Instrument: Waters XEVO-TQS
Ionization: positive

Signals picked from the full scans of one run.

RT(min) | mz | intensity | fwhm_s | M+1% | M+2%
7.02 | 759.882 | 1.3e8 | 6 | - | -
7.02 | 629.598 | 1.3e8 | 6 | - | -
7.02 | 540.414 | 1.3e8 | 6 | - | -
7.02 | 540.286 | 1.3e8 | 6 | - | -
7.02 | 540.222 | 1.3e8 | 6 | - | -
7.02 | 540.030 | 1.3e8 | 6 | - | -
7.02 | 805.720 | 1.3e8 | 8 | - | -
7.02 | 805.784 | 1.3e8 | 8 | - | -
7.02 | 805.528 | 1.3e8 | 8 | - | -
7.02 | 805.464 | 1.3e8 | 8 | - | -
7.02 | 805.400 | 1.3e8 | 8 | - | -
7.02 | 805.336 | 1.3e8 | 8 | - | -
7.02 | 805.592 | 1.3e8 | 8 | - | -
7.02 | 805.272 | 1.3e8 | 8 | - | -
7.02 | 805.144 | 1.3e8 | 8 | - | -
7.02 | 805.656 | 1.3e8 | 8 | - | -
7.02 | 805.208 | 1.3e8 | 8 | - | -
7.02 | 805.080 | 1.3e8 | 8 | - | -
7.02 | 584.718 | 1.3e8 | 6 | - | -
7.02 | 584.974 | 1.3e8 | 6 | - | -
7.02 | 539.901 | 1.3e8 | 6 | - | -
7.02 | 584.846 | 1.3e8 | 6 | - | -
7.02 | 805.848 | 1.2e8 | 8 | - | -
7.05 | 358.449 | 1.3e8 | 169 | - | -
7.05 | 144.445 | 1.3e8 | 167 | - | -
7.05 | 146.750 | 1.3e8 | 167 | - | -
7.05 | 147.198 | 1.3e8 | 165 | - | -
7.09 | 145.341 | 1.3e8 | 29 | - | -
7.09 | 146.558 | 1.3e8 | 29 | - | -
7.12 | 146.494 | 1.3e8 | 27 | - | -
7.22 | 678.191 | 1.3e8 | 8 | - | -
7.22 | 678.319 | 1.3e8 | 8 | - | -
7.22 | 678.383 | 1.3e8 | 8 | - | -
7.22 | 678.511 | 1.3e8 | 8 | - | -
7.22 | 678.447 | 1.3e8 | 8 | - | -
7.22 | 678.639 | 1.3e8 | 8 | - | -
7.22 | 678.703 | 1.2e8 | 6 | - | -
7.26 | 569.993 | 1.3e8 | 10 | - | -
7.26 | 570.057 | 1.3e8 | 12 | - | -
7.26 | 569.929 | 1.3e8 | 8 | - | -
7.26 | 571.977 | 1.3e8 | 6 | - | -
7.26 | 251.964 | 1.3e8 | 69 | - | -
7.26 | 570.313 | 1.3e8 | 12 | - | -
7.26 | 570.377 | 1.3e8 | 10 | - | -
7.26 | 571.593 | 1.3e8 | 8 | - | -
7.26 | 571.721 | 1.3e8 | 8 | - | -
7.26 | 571.849 | 1.3e8 | 6 | - | -
7.26 | 359.858 | 1.3e8 | 163 | - | -
7.26 | 359.730 | 1.3e8 | 161 | - | -
7.26 | 359.666 | 1.3e8 | 163 | - | -
7.26 | 359.602 | 1.3e8 | 163 | - | -
7.26 | 359.538 | 1.3e8 | 165 | - | -
7.26 | 359.474 | 1.3e8 | 167 | - | -
7.26 | 360.434 | 1.3e8 | 167 | - | -
7.26 | 590.032 | 1.3e8 | 8 | - | -
7.26 | 590.096 | 1.3e8 | 8 | - | -
7.26 | 590.160 | 1.3e8 | 8 | - | -
7.26 | 590.224 | 1.3e8 | 8 | - | -
7.26 | 590.288 | 1.3e8 | 8 | - | -
7.26 | 590.352 | 1.3e8 | 8 | - | -
7.26 | 590.416 | 1.3e8 | 8 | - | -
7.26 | 590.480 | 1.3e8 | 8 | - | -
7.26 | 590.544 | 1.3e8 | 8 | - | -
7.26 | 590.672 | 1.3e8 | 8 | - | -
7.26 | 590.608 | 1.3e8 | 8 | - | -
7.26 | 634.656 | 1.3e8 | 8 | - | -
7.26 | 634.080 | 1.3e8 | 8 | - | -
7.26 | 634.144 | 1.3e8 | 8 | - | -
7.26 | 634.208 | 1.3e8 | 8 | - | -
7.26 | 634.272 | 1.3e8 | 8 | - | -
7.26 | 634.336 | 1.3e8 | 8 | - | -
7.26 | 634.400 | 1.3e8 | 8 | - | -
7.26 | 634.464 | 1.3e8 | 8 | - | -
7.26 | 634.528 | 1.3e8 | 8 | - | -
7.26 | 502.063 | 1.3e8 | 6 | - | -
7.26 | 501.999 | 1.3e8 | 8 | - | -
7.26 | 501.935 | 1.3e8 | 8 | - | -
7.26 | 502.127 | 1.3e8 | 8 | - | -
7.26 | 502.575 | 1.3e8 | 8 | - | -
7.26 | 502.511 | 1.3e8 | 8 | - | -
7.26 | 502.447 | 1.3e8 | 10 | - | -
7.26 | 502.383 | 1.3e8 | 10 | - | -
7.26 | 502.319 | 1.3e8 | 10 | - | -
7.26 | 502.255 | 1.3e8 | 10 | - | -
7.26 | 502.191 | 1.3e8 | 10 | - | -
7.26 | 634.592 | 1.3e8 | 8 | - | -
7.26 | 546.624 | 1.3e8 | 10 | - | -
7.26 | 546.560 | 1.3e8 | 8 | - | -
7.26 | 546.496 | 1.3e8 | 8 | - | -
7.26 | 546.432 | 1.3e8 | 8 | - | -
7.26 | 546.368 | 1.3e8 | 8 | - | -
7.26 | 546.304 | 1.3e8 | 8 | - | -
7.26 | 546.240 | 1.3e8 | 8 | - | -
7.26 | 546.176 | 1.3e8 | 8 | - | -
7.26 | 546.112 | 1.3e8 | 8 | - | -
7.26 | 546.048 | 1.3e8 | 8 | - | -
7.26 | 361.459 | 1.3e8 | 163 | - | -
7.26 | 361.395 | 1.3e8 | 167 | - | -
7.26 | 502.639 | 1.3e8 | 8 | - | -
7.26 | 634.720 | 1.3e8 | 8 | - | -
7.26 | 634.016 | 1.3e8 | 8 | - | -
7.26 | 458.461 | 1.3e8 | 8 | - | -
7.26 | 251.515 | 1.3e8 | 16 | - | -
7.26 | 570.441 | 1.3e8 | 12 | - | -
7.26 | 253.885 | 1.3e8 | 14 | - | -
7.26 | 253.949 | 1.3e8 | 14 | - | -
7.26 | 253.821 | 1.3e8 | 12 | - | -
7.26 | 458.397 | 1.3e8 | 8 | - | -
7.26 | 253.757 | 1.2e8 | 12 | - | -
7.26 | 634.784 | 1.2e8 | 8 | - | -
7.26 | 458.333 | 1.2e8 | 8 | - | -
7.26 | 458.269 | 1.2e8 | 8 | - | -
7.26 | 570.505 | 1.2e8 | 12 | - | -
7.26 | 458.205 | 1.2e8 | 8 | - | -
7.26 | 254.141 | 1.2e8 | 14 | - | -
7.26 | 570.569 | 1.2e8 | 12 | - | -
7.26 | 634.848 | 1.2e8 | 8 | - | -
7.26 | 254.077 | 1.2e8 | 16 | - | -
7.26 | 458.077 | 1.2e8 | 8 | - | -
7.26 | 251.451 | 1.1e8 | 14 | - | -
7.26 | 570.633 | 1.1e8 | 10 | - | -
7.26 | 634.912 | 1.1e8 | 8 | - | -
7.26 | 458.013 | 1.1e8 | 8 | - | -
7.26 | 458.141 | 1.1e8 | 8 | - | -
7.26 | 253.692 | 1.1e8 | 14 | - | -
7.26 | 252.348 | 1.1e8 | 16 | - | -
7.29 | 570.185 | 1.3e8 | 12 | - | -
7.29 | 570.121 | 1.3e8 | 12 | - | -
7.29 | 570.249 | 1.3e8 | 10 | - | -
7.32 | 145.021 | 1.3e8 | 171 | - | -
7.32 | 145.085 | 1.3e8 | 171 | - | -
7.32 | 145.149 | 1.3e8 | 171 | - | -
7.32 | 145.213 | 1.3e8 | 171 | - | -
7.32 | 144.509 | 1.3e8 | 171 | - | -
7.32 | 144.573 | 1.3e8 | 171 | - | -
7.32 | 144.637 | 1.3e8 | 171 | - | -
7.32 | 144.701 | 1.3e8 | 171 | - | -
7.32 | 144.765 | 1.3e8 | 171 | - | -
7.32 | 144.829 | 1.3e8 | 171 | - | -
7.32 | 144.893 | 1.3e8 | 171 | - | -
7.32 | 144.957 | 1.3e8 | 171 | - | -
7.39 | 145.277 | 1.3e8 | 169 | - | -
7.43 | 573.322 | 1.3e8 | 8 | - | -
7.43 | 573.578 | 1.3e8 | 8 | - | -
7.43 | 573.962 | 1.3e8 | 8 | - | -
7.43 | 595.282 | 1.3e8 | 6 | - | -
7.43 | 595.346 | 1.3e8 | 6 | - | -
7.43 | 595.794 | 1.3e8 | 6 | - | -
7.43 | 595.858 | 1.3e8 | 6 | - | -
7.43 | 595.922 | 1.3e8 | 6 | - | -
7.46 | 573.386 | 1.3e8 | 8 | - | -
7.46 | 573.450 | 1.3e8 | 14 | - | -
7.46 | 573.514 | 1.3e8 | 8 | - | -
7.46 | 573.642 | 1.3e8 | 16 | - | -
7.49 | 146.686 | 1.3e8 | 167 | - | -
7.49 | 146.878 | 1.3e8 | 167 | - | -
7.49 | 146.814 | 1.3e8 | 167 | - | -
7.49 | 584.270 | 1.2e8 | 14 | - | -
7.49 | 584.398 | 1.1e8 | 16 | - | -
7.49 | 584.334 | 1.1e8 | 16 | - | -
7.49 | 584.462 | 1.1e8 | 16 | - | -
7.53 | 687.986 | 1.3e8 | 6 | - | -
7.53 | 688.050 | 1.3e8 | 6 | - | -
7.53 | 688.114 | 1.3e8 | 6 | - | -
7.53 | 688.178 | 1.3e8 | 6 | - | -
7.53 | 688.242 | 1.3e8 | 8 | - | -
7.53 | 688.306 | 1.3e8 | 8 | - | -
7.53 | 688.370 | 1.3e8 | 8 | - | -
7.53 | 146.942 | 1.3e8 | 167 | - | -
7.53 | 147.006 | 1.3e8 | 167 | - | -
7.53 | 688.434 | 1.3e8 | 8 | - | -
7.53 | 688.498 | 1.3e8 | 8 | - | -
7.53 | 688.562 | 1.3e8 | 6 | - | -
7.53 | 688.626 | 1.3e8 | 6 | - | -
7.53 | 147.134 | 1.3e8 | 137 | - | -
7.53 | 147.070 | 1.3e8 | 167 | - | -
7.53 | 731.905 | 1.3e8 | 6 | - | -
7.53 | 687.922 | 1.3e8 | 6 | - | -
7.56 | 540.286 | 1.2e8 | 12 | - | -
7.56 | 540.414 | 1.2e8 | 14 | - | -
7.56 | 540.350 | 1.1e8 | 12 | - | -
7.56 | 540.542 | 1.1e8 | 12 | - | -
7.56 | 540.222 | 1.1e8 | 12 | - | -
7.56 | 540.158 | 1.1e8 | 12 | - | -
7.56 | 540.478 | 1.1e8 | 14 | - | -
7.66 | 360.434 | 1.3e8 | 167 | - | -
7.66 | 361.395 | 1.3e8 | 167 | - | -
7.70 | 146.814 | 1.3e8 | 167 | - | -
7.73 | 146.878 | 1.3e8 | 167 | - | -
7.83 | 360.434 | 1.3e8 | 167 | - | -
7.87 | 145.277 | 1.3e8 | 169 | - | -
7.87 | 146.942 | 1.3e8 | 167 | - | -
7.87 | 361.395 | 1.3e8 | 167 | - | -
7.90 | 146.878 | 1.3e8 | 167 | - | -
7.90 | 146.814 | 1.3e8 | 167 | - | -
7.90 | 147.006 | 1.3e8 | 167 | - | -
7.90 | 147.070 | 1.3e8 | 167 | - | -
7.94 | 359.538 | 1.3e8 | 165 | - | -
7.97 | 252.028 | 1.3e8 | 69 | - | -
7.97 | 251.964 | 1.3e8 | 69 | - | -
